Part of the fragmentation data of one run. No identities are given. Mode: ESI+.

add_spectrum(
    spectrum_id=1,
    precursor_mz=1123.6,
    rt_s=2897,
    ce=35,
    productMz=[863.6, 864.6, 898.6, 994.6, 995.7, 996.7, 1021.8, 1037.6, 1038.7, 1061.7, 1065.6, 1066.6, 1067.6, 1095.7, 1096.7, 1105.6, 1106.7, 1107.8],
    h=[22, 16, 26, 60, 59, 11, 11, 37, 25, 17, 999, 597, 196, 38, 23, 232, 156, 55]
)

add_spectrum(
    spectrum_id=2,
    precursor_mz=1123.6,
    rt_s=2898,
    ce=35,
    productMz=[863.5, 864.5, 898.5, 899.7, 949.7, 994.5, 995.6, 996.8, 1037.6, 1038.6, 1065.6, 1066.6, 1067.6, 1095.7, 1096.6, 1105.6, 1106.6, 1107.7],
    h=[21, 17, 18, 10, 10, 72, 44, 10, 35, 29, 999, 582, 188, 28, 21, 247, 146, 50]
)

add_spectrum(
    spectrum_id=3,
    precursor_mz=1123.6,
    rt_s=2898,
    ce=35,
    productMz=[863.5, 882.6, 898.5, 899.6, 994.6, 995.6, 1037.7, 1038.6, 1039.8, 1061.6, 1065.6, 1066.6, 1067.7, 1095.6, 1096.7, 1105.6, 1106.7, 1107.7],
    h=[23, 13, 18, 13, 77, 38, 45, 21, 11, 14, 999, 642, 179, 41, 23, 206, 145, 57]
)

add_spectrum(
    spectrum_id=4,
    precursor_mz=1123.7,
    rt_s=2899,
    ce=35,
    productMz=[863.3, 864.4, 898.7, 948.6, 994.5, 995.6, 996.7, 1037.6, 1038.6, 1062.8, 1065.6, 1066.6, 1067.6, 1095.7, 1096.7, 1105.7, 1106.7, 1107.7],
    h=[29, 16, 17, 16, 71, 49, 23, 27, 28, 11, 999, 614, 199, 31, 20, 215, 161, 54]
)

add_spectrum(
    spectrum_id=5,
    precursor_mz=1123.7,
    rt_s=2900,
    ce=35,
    productMz=[863.4, 864.6, 881.7, 898.6, 948.6, 994.5, 995.6, 1037.7, 1038.7, 1061.7, 1065.7, 1066.6, 1067.6, 1095.6, 1096.7, 1105.7, 1106.7, 1107.6],
    h=[17, 12, 12, 15, 12, 71, 37, 39, 19, 19, 999, 572, 192, 32, 31, 240, 137, 63]
)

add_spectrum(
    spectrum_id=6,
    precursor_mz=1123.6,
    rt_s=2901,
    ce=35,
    productMz=[863.3, 864.5, 898.5, 948.7, 994.6, 995.7, 1037.8, 1038.8, 1061.6, 1065.6, 1066.6, 1067.7, 1095.6, 1096.8, 1105.7, 1106.7, 1107.7],
    h=[20, 14, 19, 15, 62, 56, 40, 18, 10, 999, 619, 189, 39, 19, 191, 147, 38]
)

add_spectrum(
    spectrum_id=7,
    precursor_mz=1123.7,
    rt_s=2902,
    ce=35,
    productMz=[863.4, 864.6, 899.6, 948.7, 994.5, 995.6, 1037.7, 1038.6, 1039.6, 1061.7, 1065.7, 1066.6, 1067.6, 1095.6, 1096.7, 1105.6, 1106.7, 1107.7],
    h=[19, 15, 11, 13, 71, 44, 26, 22, 11, 17, 999, 601, 194, 28, 19, 246, 139, 51]
)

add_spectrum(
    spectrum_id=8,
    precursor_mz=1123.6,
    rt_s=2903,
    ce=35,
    productMz=[863.4, 864.5, 898.6, 948.7, 994.6, 995.6, 996.7, 1037.6, 1038.7, 1061.7, 1065.7, 1066.6, 1067.6, 1095.6, 1096.5, 1105.7, 1106.7, 1107.7],
    h=[32, 19, 16, 13, 86, 49, 13, 39, 30, 14, 999, 663, 219, 27, 25, 240, 168, 47]
)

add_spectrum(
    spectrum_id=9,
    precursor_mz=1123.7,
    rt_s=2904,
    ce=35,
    productMz=[863.5, 864.5, 898.7, 899.7, 994.6, 995.6, 996.7, 1037.7, 1038.6, 1061.7, 1065.6, 1066.6, 1067.7, 1095.5, 1096.7, 1105.7, 1106.7, 1107.7],
    h=[23, 17, 14, 12, 59, 44, 12, 26, 25, 16, 999, 640, 176, 42, 26, 252, 171, 46]
)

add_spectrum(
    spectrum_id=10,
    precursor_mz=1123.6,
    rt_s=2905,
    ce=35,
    productMz=[863.6, 864.5, 899.6, 948.8, 994.6, 995.7, 996.7, 1037.7, 1038.6, 1062.7, 1065.7, 1066.6, 1067.6, 1095.7, 1096.6, 1105.7, 1106.6, 1107.7],
    h=[20, 14, 14, 13, 82, 36, 15, 31, 19, 15, 999, 661, 174, 27, 30, 253, 161, 42]
)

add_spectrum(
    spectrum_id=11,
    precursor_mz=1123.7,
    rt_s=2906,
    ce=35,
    productMz=[863.5, 898.6, 994.5, 995.6, 1037.6, 1038.6, 1039.6, 1061.7, 1065.7, 1066.6, 1067.7, 1095.7, 1096.7, 1105.7, 1106.7, 1107.7],
    h=[23, 19, 77, 44, 31, 20, 11, 22, 999, 552, 199, 40, 19, 219, 158, 59]
)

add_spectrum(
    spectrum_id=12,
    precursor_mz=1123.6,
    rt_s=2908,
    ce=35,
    productMz=[863.4, 864.5, 898.4, 948.7, 994.6, 995.7, 996.7, 1037.7, 1038.6, 1061.7, 1065.6, 1066.7, 1067.8, 1095.7, 1096.6, 1105.7, 1106.7, 1107.6],
    h=[17, 19, 15, 13, 68, 31, 13, 25, 27, 13, 999, 627, 210, 25, 17, 233, 178, 56]
)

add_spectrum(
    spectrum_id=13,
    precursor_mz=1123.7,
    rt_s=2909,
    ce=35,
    productMz=[863.5, 864.6, 898.5, 948.8, 994.6, 995.6, 996.7, 1037.6, 1038.6, 1061.8, 1065.6, 1066.6, 1067.7, 1095.6, 1096.7, 1105.7, 1106.7, 1107.8],
    h=[27, 17, 17, 14, 67, 40, 13, 35, 29, 16, 999, 581, 200, 34, 16, 217, 172, 49]
)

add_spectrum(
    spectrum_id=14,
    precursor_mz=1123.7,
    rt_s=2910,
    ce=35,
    productMz=[863.5, 864.6, 898.7, 948.6, 994.6, 995.6, 996.7, 1037.6, 1038.6, 1061.9, 1065.7, 1066.6, 1067.7, 1095.6, 1096.7, 1105.7, 1106.7, 1107.6],
    h=[30, 19, 19, 11, 63, 36, 13, 27, 29, 14, 999, 541, 179, 26, 25, 208, 142, 59]
)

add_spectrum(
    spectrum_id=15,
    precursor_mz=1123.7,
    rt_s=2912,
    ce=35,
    productMz=[863.4, 864.4, 898.6, 948.6, 994.6, 995.7, 996.7, 1037.6, 1038.6, 1061.7, 1065.6, 1066.6, 1067.6, 1095.6, 1096.7, 1105.7, 1106.7, 1107.8],
    h=[29, 19, 19, 11, 69, 42, 15, 26, 30, 13, 999, 557, 166, 33, 24, 224, 154, 52]
)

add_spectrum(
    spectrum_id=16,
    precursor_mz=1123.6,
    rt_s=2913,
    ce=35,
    productMz=[863.3, 898.5, 994.6, 995.7, 1037.6, 1038.7, 1061.8, 1065.6, 1066.6, 1067.6, 1095.7, 1096.6, 1105.6, 1106.6, 1107.6],
    h=[26, 21, 63, 56, 29, 24, 12, 999, 579, 171, 48, 16, 254, 156, 45]
)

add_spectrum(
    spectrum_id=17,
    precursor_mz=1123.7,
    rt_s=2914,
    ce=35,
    productMz=[863.4, 864.4, 898.6, 949.7, 994.6, 995.6, 996.8, 1037.6, 1038.6, 1061.8, 1065.6, 1066.6, 1067.6, 1095.6, 1096.7, 1105.6, 1106.7, 1107.7],
    h=[32, 17, 16, 12, 73, 50, 17, 39, 23, 13, 999, 595, 205, 28, 25, 251, 149, 51]
)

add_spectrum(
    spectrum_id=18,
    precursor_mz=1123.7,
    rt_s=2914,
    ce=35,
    productMz=[863.5, 864.5, 898.4, 994.6, 995.6, 996.6, 1037.7, 1038.7, 1061.8, 1062.7, 1065.6, 1066.6, 1067.6, 1095.6, 1096.7, 1105.6, 1106.7, 1107.7],
    h=[26, 12, 11, 77, 35, 12, 44, 14, 17, 12, 999, 639, 187, 26, 23, 232, 163, 56]
)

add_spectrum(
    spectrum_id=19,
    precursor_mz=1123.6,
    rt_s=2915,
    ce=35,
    productMz=[863.6, 864.6, 898.6, 899.5, 994.6, 995.6, 996.6, 1037.6, 1038.6, 1061.7, 1065.6, 1066.6, 1067.6, 1095.6, 1096.7, 1105.6, 1106.7, 1107.7],
    h=[28, 13, 15, 12, 71, 55, 13, 41, 26, 13, 999, 652, 210, 36, 18, 220, 146, 68]
)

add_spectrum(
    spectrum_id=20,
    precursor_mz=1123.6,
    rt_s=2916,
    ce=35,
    productMz=[863.5, 864.5, 898.6, 994.6, 995.6, 996.6, 1037.5, 1038.6, 1061.7, 1062.7, 1065.6, 1066.6, 1067.7, 1095.6, 1096.7, 1105.6, 1106.6, 1107.7],
    h=[34, 14, 21, 73, 45, 10, 29, 35, 16, 11, 999, 610, 200, 26, 28, 225, 144, 46]
)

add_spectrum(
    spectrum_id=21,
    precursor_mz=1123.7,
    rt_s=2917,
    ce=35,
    productMz=[767.3, 863.4, 898.5, 948.5, 949.7, 994.6, 995.6, 1037.6, 1038.6, 1061.7, 1065.6, 1066.6, 1067.6, 1095.6, 1096.6, 1105.7, 1106.6, 1107.7],
    h=[11, 15, 22, 14, 12, 75, 54, 36, 19, 13, 999, 559, 188, 25, 22, 243, 125, 39]
)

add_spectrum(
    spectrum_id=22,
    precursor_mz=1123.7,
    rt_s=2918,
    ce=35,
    productMz=[863.4, 898.5, 948.5, 994.6, 995.6, 996.5, 1037.7, 1038.7, 1061.7, 1065.6, 1066.6, 1067.7, 1095.6, 1096.7, 1097.8, 1105.7, 1106.6, 1107.8],
    h=[18, 17, 11, 75, 53, 17, 32, 22, 14, 999, 576, 207, 41, 18, 12, 220, 153, 41]
)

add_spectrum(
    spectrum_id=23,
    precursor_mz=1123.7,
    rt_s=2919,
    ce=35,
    productMz=[863.4, 898.5, 899.6, 948.5, 994.6, 995.5, 996.6, 1037.7, 1038.7, 1061.8, 1065.6, 1066.7, 1067.6, 1095.7, 1096.6, 1105.7, 1106.7, 1107.8],
    h=[29, 18, 12, 12, 74, 43, 16, 32, 17, 18, 999, 555, 180, 39, 23, 214, 142, 58]
)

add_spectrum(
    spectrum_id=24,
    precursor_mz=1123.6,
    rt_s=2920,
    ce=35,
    productMz=[863.3, 864.6, 881.5, 898.6, 994.5, 995.5, 996.7, 1037.7, 1038.8, 1061.7, 1065.6, 1066.7, 1067.6, 1095.6, 1096.7, 1105.6, 1106.7, 1107.8],
    h=[24, 15, 14, 14, 61, 50, 18, 26, 21, 12, 999, 593, 179, 31, 18, 250, 143, 47]
)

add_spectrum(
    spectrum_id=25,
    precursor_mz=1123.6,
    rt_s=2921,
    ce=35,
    productMz=[863.5, 864.6, 898.4, 899.7, 994.6, 995.5, 996.7, 1037.6, 1038.7, 1061.7, 1065.6, 1066.6, 1067.7, 1095.6, 1096.6, 1105.7, 1106.7, 1107.7],
    h=[20, 20, 19, 13, 65, 42, 14, 25, 30, 20, 999, 570, 184, 40, 23, 259, 149, 52]
)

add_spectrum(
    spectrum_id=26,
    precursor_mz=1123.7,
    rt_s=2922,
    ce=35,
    productMz=[863.5, 881.7, 898.5, 948.8, 994.5, 995.6, 996.7, 1037.5, 1038.7, 1065.6, 1066.6, 1067.8, 1095.6, 1096.6, 1097.8, 1105.6, 1106.7, 1107.7],
    h=[23, 14, 20, 12, 74, 47, 15, 33, 21, 999, 664, 188, 32, 24, 12, 222, 151, 45]
)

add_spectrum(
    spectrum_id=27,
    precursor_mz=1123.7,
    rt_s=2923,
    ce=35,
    productMz=[863.5, 864.5, 898.5, 948.8, 994.5, 995.7, 996.6, 1037.6, 1038.6, 1065.7, 1066.6, 1067.6, 1095.7, 1096.7, 1105.6, 1106.7, 1107.8],
    h=[22, 19, 17, 12, 83, 26, 12, 31, 26, 999, 595, 177, 40, 24, 213, 157, 45]
)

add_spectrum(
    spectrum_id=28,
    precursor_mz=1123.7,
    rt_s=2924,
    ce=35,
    productMz=[863.4, 864.5, 898.6, 948.6, 994.6, 995.6, 996.6, 1037.6, 1038.6, 1061.6, 1065.6, 1066.7, 1067.6, 1095.6, 1096.7, 1105.6, 1106.7, 1107.6],
    h=[28, 17, 20, 19, 74, 40, 19, 34, 27, 15, 999, 616, 204, 31, 25, 254, 142, 46]
)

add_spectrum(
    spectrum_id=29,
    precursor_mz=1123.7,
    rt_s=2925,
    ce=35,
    productMz=[863.5, 898.6, 948.8, 994.6, 995.7, 996.6, 1037.7, 1038.7, 1061.7, 1065.6, 1066.7, 1067.7, 1095.6, 1096.6, 1105.7, 1106.6, 1107.8],
    h=[23, 16, 13, 80, 55, 15, 40, 23, 11, 999, 592, 170, 33, 15, 222, 132, 44]
)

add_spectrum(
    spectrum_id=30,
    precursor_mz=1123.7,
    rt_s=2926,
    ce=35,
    productMz=[863.6, 864.5, 898.5, 948.6, 994.6, 995.6, 1037.6, 1038.6, 1039.8, 1061.7, 1065.6, 1066.6, 1067.7, 1095.6, 1096.6, 1105.6, 1106.6, 1107.7],
    h=[23, 18, 11, 13, 86, 51, 33, 28, 10, 17, 999, 549, 163, 30, 17, 233, 141, 53]
)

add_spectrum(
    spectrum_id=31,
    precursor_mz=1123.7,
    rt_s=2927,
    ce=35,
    productMz=[863.5, 898.5, 994.6, 995.6, 1037.6, 1038.7, 1061.6, 1062.7, 1065.6, 1066.6, 1067.7, 1095.2, 1095.9, 1096.9, 1097.7, 1105.6, 1106.7, 1107.8],
    h=[20, 20, 61, 46, 30, 27, 14, 12, 999, 606, 185, 13, 29, 14, 13, 210, 146, 39]
)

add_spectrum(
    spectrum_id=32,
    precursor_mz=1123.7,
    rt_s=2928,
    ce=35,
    productMz=[863.5, 864.5, 898.6, 949.1, 994.6, 995.5, 996.6, 1037.6, 1038.6, 1065.6, 1066.6, 1067.7, 1095.6, 1096.7, 1097.8, 1105.6, 1106.6, 1107.7],
    h=[23, 13, 16, 17, 75, 41, 13, 40, 28, 999, 606, 187, 21, 31, 16, 218, 128, 64]
)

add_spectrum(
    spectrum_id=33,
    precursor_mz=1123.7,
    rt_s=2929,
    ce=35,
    productMz=[863.5, 864.5, 898.5, 948.7, 994.6, 995.6, 1037.7, 1038.6, 1039.8, 1061.8, 1065.7, 1066.6, 1067.7, 1095.7, 1096.7, 1105.6, 1106.7, 1107.7],
    h=[21, 13, 17, 12, 79, 48, 34, 25, 10, 11, 999, 554, 170, 34, 14, 226, 144, 40]
)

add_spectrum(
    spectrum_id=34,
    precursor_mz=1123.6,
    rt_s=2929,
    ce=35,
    productMz=[863.6, 881.5, 898.5, 994.6, 995.7, 1037.6, 1038.6, 1048.8, 1061.8, 1062.8, 1065.6, 1066.6, 1067.7, 1095.7, 1096.7, 1105.6, 1106.7, 1107.8],
    h=[23, 18, 21, 97, 67, 53, 30, 13, 24, 18, 999, 719, 213, 36, 26, 221, 180, 60]
)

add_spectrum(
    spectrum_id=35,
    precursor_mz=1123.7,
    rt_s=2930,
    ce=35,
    productMz=[863.5, 864.5, 898.5, 948.6, 994.6, 995.6, 1037.6, 1038.6, 1039.5, 1061.8, 1065.6, 1066.6, 1067.6, 1095.6, 1096.7, 1105.7, 1106.7, 1107.8],
    h=[23, 14, 15, 15, 87, 51, 39, 36, 14, 15, 999, 649, 202, 30, 29, 260, 152, 57]
)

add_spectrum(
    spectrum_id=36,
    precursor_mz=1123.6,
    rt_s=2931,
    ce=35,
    productMz=[863.5, 864.5, 898.6, 994.5, 995.6, 996.6, 1021.7, 1037.6, 1038.6, 1039.6, 1065.6, 1066.6, 1067.7, 1095.6, 1096.7, 1105.6, 1106.6, 1107.7],
    h=[25, 18, 18, 80, 38, 17, 12, 23, 30, 13, 999, 621, 188, 35, 24, 200, 186, 47]
)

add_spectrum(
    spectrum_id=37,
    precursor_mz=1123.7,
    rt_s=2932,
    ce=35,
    productMz=[863.4, 881.7, 898.6, 948.7, 994.5, 995.6, 996.7, 1037.7, 1038.7, 1061.8, 1065.6, 1066.6, 1067.6, 1095.7, 1096.7, 1105.7, 1106.7, 1107.7],
    h=[26, 16, 18, 17, 72, 41, 14, 38, 29, 13, 999, 595, 181, 35, 22, 224, 148, 47]
)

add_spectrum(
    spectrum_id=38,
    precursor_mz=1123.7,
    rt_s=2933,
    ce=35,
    productMz=[768.5, 863.6, 898.5, 948.6, 994.6, 995.6, 1037.7, 1038.7, 1039.7, 1061.7, 1065.6, 1066.7, 1067.7, 1095.8, 1096.7, 1105.7, 1106.7, 1107.7],
    h=[15, 35, 18, 17, 63, 60, 31, 31, 13, 14, 999, 627, 176, 32, 19, 256, 144, 61]
)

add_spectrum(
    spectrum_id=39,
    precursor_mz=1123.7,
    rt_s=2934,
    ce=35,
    productMz=[863.6, 864.5, 898.5, 899.4, 994.6, 995.6, 1037.7, 1038.8, 1061.7, 1065.6, 1066.7, 1067.8, 1095.6, 1096.8, 1105.6, 1106.7, 1107.8],
    h=[18, 14, 12, 13, 65, 52, 33, 17, 14, 999, 556, 189, 37, 17, 273, 125, 42]
)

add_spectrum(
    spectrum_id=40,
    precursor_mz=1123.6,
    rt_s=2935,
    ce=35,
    productMz=[863.4, 864.5, 881.6, 898.7, 994.6, 995.6, 1037.7, 1038.7, 1061.8, 1065.6, 1066.7, 1067.8, 1095.7, 1096.7, 1097.7, 1105.6, 1106.7, 1107.8],
    h=[20, 16, 11, 14, 84, 36, 33, 34, 15, 999, 610, 171, 43, 14, 13, 249, 169, 44]
)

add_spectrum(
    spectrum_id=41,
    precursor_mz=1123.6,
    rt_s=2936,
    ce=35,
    productMz=[863.5, 864.6, 898.6, 949.7, 994.6, 995.6, 996.6, 1037.6, 1038.6, 1061.7, 1065.6, 1066.6, 1067.7, 1095.7, 1096.6, 1105.7, 1106.7, 1107.7],
    h=[25, 13, 16, 11, 73, 38, 17, 31, 21, 19, 999, 587, 191, 26, 23, 241, 152, 56]
)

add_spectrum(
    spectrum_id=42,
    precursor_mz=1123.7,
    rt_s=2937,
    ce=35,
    productMz=[863.4, 864.4, 898.5, 966.5, 994.5, 995.6, 1037.6, 1038.6, 1061.7, 1062.7, 1065.6, 1066.6, 1067.6, 1095.6, 1096.5, 1105.6, 1106.6, 1107.6],
    h=[28, 15, 12, 13, 73, 49, 34, 22, 15, 13, 999, 682, 189, 28, 18, 226, 175, 51]
)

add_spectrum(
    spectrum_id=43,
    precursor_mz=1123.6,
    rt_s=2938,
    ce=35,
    productMz=[863.4, 864.4, 898.5, 994.6, 995.6, 1022.6, 1037.6, 1038.5, 1061.6, 1062.8, 1065.6, 1066.6, 1067.6, 1095.7, 1096.7, 1105.6, 1106.6, 1107.7],
    h=[27, 13, 23, 87, 39, 11, 34, 24, 15, 14, 999, 632, 205, 36, 26, 266, 137, 54]
)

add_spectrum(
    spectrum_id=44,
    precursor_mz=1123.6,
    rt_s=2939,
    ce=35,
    productMz=[863.4, 864.7, 881.5, 898.5, 994.7, 995.7, 996.7, 1037.7, 1038.6, 1061.7, 1065.6, 1066.6, 1067.8, 1095.6, 1096.6, 1105.6, 1106.7, 1107.8],
    h=[27, 13, 13, 24, 63, 31, 15, 27, 28, 15, 999, 667, 185, 42, 33, 224, 156, 43]
)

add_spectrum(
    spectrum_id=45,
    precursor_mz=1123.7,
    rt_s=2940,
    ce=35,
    productMz=[863.6, 881.5, 898.6, 994.6, 995.7, 996.6, 1022.0, 1037.7, 1038.6, 1061.7, 1065.6, 1066.7, 1067.7, 1095.4, 1096.6, 1105.7, 1106.7, 1107.8],
    h=[37, 13, 15, 71, 46, 13, 12, 36, 24, 13, 999, 589, 204, 39, 25, 259, 164, 69]
)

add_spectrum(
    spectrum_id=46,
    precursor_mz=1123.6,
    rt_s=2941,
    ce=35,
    productMz=[863.4, 864.4, 898.6, 994.6, 995.6, 996.6, 1037.7, 1038.6, 1062.7, 1065.6, 1066.6, 1067.6, 1095.7, 1096.8, 1097.8, 1105.7, 1106.7, 1107.6],
    h=[28, 18, 17, 72, 52, 22, 33, 24, 19, 999, 633, 216, 46, 14, 13, 224, 171, 48]
)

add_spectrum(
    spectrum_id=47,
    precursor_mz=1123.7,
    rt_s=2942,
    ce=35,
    productMz=[863.4, 864.4, 898.6, 994.5, 995.6, 996.8, 1037.5, 1038.6, 1061.6, 1062.8, 1065.6, 1066.6, 1067.7, 1095.6, 1096.7, 1105.7, 1106.7, 1107.8],
    h=[21, 16, 20, 75, 47, 17, 28, 32, 13, 16, 999, 659, 194, 34, 20, 243, 165, 48]
)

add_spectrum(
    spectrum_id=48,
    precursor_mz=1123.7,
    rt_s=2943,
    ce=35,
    productMz=[863.5, 898.5, 994.5, 995.6, 1037.7, 1038.7, 1039.7, 1061.7, 1062.8, 1065.6, 1066.6, 1067.6, 1095.8, 1096.7, 1105.7, 1106.7, 1107.8],
    h=[22, 21, 64, 36, 33, 38, 14, 18, 11, 999, 561, 197, 37, 22, 239, 165, 55]
)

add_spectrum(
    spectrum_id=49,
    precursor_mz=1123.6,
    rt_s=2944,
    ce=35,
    productMz=[863.4, 864.4, 898.5, 899.7, 949.5, 994.6, 995.6, 996.6, 1037.6, 1038.5, 1065.6, 1066.7, 1067.7, 1095.7, 1096.8, 1105.7, 1106.7, 1107.8],
    h=[31, 20, 18, 10, 11, 70, 62, 18, 25, 29, 999, 639, 195, 49, 27, 252, 163, 38]
)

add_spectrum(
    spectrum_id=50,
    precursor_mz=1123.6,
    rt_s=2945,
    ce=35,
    productMz=[863.4, 864.5, 881.5, 898.6, 994.6, 995.5, 996.7, 1037.7, 1038.7, 1062.7, 1065.7, 1066.7, 1067.7, 1095.7, 1096.8, 1105.7, 1106.7, 1107.7],
    h=[27, 16, 12, 25, 65, 48, 19, 37, 21, 11, 999, 662, 166, 24, 17, 216, 158, 53]
)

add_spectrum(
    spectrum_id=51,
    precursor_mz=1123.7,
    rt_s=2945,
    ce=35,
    productMz=[863.4, 864.4, 898.5, 994.6, 995.6, 996.6, 1037.7, 1038.6, 1061.7, 1062.6, 1065.6, 1066.6, 1067.6, 1095.6, 1096.6, 1105.7, 1106.7, 1107.6],
    h=[19, 15, 18, 70, 44, 15, 37, 29, 14, 14, 999, 684, 193, 36, 19, 233, 164, 45]
)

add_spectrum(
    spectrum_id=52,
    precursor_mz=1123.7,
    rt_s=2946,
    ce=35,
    productMz=[863.6, 898.4, 994.6, 995.5, 996.5, 1037.7, 1038.6, 1061.9, 1065.6, 1066.6, 1067.8, 1095.5, 1096.7, 1105.7, 1106.6, 1107.6],
    h=[25, 13, 64, 37, 18, 35, 22, 14, 999, 620, 170, 32, 26, 241, 148, 55]
)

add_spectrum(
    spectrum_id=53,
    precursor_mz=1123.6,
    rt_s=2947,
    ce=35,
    productMz=[863.6, 864.5, 898.5, 948.6, 994.6, 995.6, 996.6, 1037.6, 1038.6, 1065.6, 1066.6, 1067.7, 1095.7, 1096.7, 1105.6, 1106.7, 1107.7],
    h=[21, 15, 14, 10, 77, 51, 15, 32, 20, 999, 607, 180, 49, 21, 239, 152, 54]
)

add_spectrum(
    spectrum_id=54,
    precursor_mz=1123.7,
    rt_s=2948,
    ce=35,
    productMz=[863.4, 864.4, 898.4, 948.7, 994.6, 995.6, 996.6, 1037.7, 1038.6, 1061.7, 1065.6, 1066.6, 1067.6, 1095.6, 1096.6, 1105.6, 1106.6, 1107.8],
    h=[20, 17, 37, 15, 60, 53, 20, 27, 22, 14, 999, 587, 182, 41, 22, 243, 133, 37]
)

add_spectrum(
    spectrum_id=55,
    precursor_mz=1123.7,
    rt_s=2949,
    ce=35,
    productMz=[856.5, 863.5, 898.4, 994.7, 995.6, 996.7, 1037.6, 1038.6, 1039.6, 1061.7, 1065.6, 1066.6, 1067.7, 1095.8, 1096.7, 1105.7, 1106.7, 1107.7],
    h=[11, 35, 21, 70, 61, 18, 27, 33, 15, 11, 999, 579, 201, 41, 15, 251, 149, 58]
)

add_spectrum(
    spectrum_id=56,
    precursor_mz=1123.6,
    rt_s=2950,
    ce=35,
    productMz=[863.4, 864.6, 898.6, 948.7, 994.6, 995.6, 996.7, 1037.6, 1038.7, 1061.7, 1065.6, 1066.6, 1067.6, 1095.6, 1096.6, 1105.6, 1106.6, 1107.7],
    h=[20, 13, 21, 12, 72, 42, 14, 39, 24, 15, 999, 645, 188, 32, 23, 228, 171, 53]
)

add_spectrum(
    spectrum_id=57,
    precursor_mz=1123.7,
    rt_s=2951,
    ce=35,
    productMz=[863.5, 864.5, 898.6, 948.7, 994.6, 995.6, 996.6, 1037.7, 1038.8, 1062.6, 1065.6, 1066.6, 1067.6, 1095.5, 1096.7, 1105.6, 1106.6, 1107.7],
    h=[36, 24, 17, 13, 77, 55, 13, 35, 29, 14, 999, 597, 196, 32, 27, 230, 172, 58]
)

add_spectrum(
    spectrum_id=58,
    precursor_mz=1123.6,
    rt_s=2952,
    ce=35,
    productMz=[863.4, 864.5, 898.7, 899.6, 948.6, 994.6, 995.6, 1037.6, 1038.7, 1061.7, 1065.7, 1066.7, 1067.6, 1095.6, 1096.7, 1105.7, 1106.7, 1107.8],
    h=[20, 16, 16, 12, 13, 85, 45, 42, 33, 15, 999, 624, 181, 36, 23, 238, 144, 49]
)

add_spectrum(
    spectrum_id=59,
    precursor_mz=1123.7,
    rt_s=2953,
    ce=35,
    productMz=[863.4, 899.5, 948.6, 994.6, 995.6, 996.7, 1037.7, 1038.7, 1065.6, 1066.6, 1067.6, 1078.6, 1095.7, 1096.6, 1097.7, 1105.6, 1106.6, 1107.7],
    h=[16, 15, 12, 83, 49, 15, 38, 19, 999, 604, 212, 13, 31, 34, 12, 222, 174, 63]
)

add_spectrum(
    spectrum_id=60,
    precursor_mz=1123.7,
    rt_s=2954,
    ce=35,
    productMz=[863.4, 864.6, 899.6, 948.7, 994.6, 995.5, 996.5, 1037.6, 1038.5, 1061.8, 1065.6, 1066.6, 1067.6, 1095.7, 1096.6, 1105.6, 1106.6, 1107.8],
    h=[27, 25, 12, 17, 71, 51, 13, 22, 18, 17, 999, 660, 200, 41, 28, 254, 154, 59]
)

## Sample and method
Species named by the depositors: Lotus japonicus
MS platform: LTQ-FT (Thermo Fisher Scientific)
Run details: ecotype: B-129; organism: Lotus japonicus; tissue: leaf
Data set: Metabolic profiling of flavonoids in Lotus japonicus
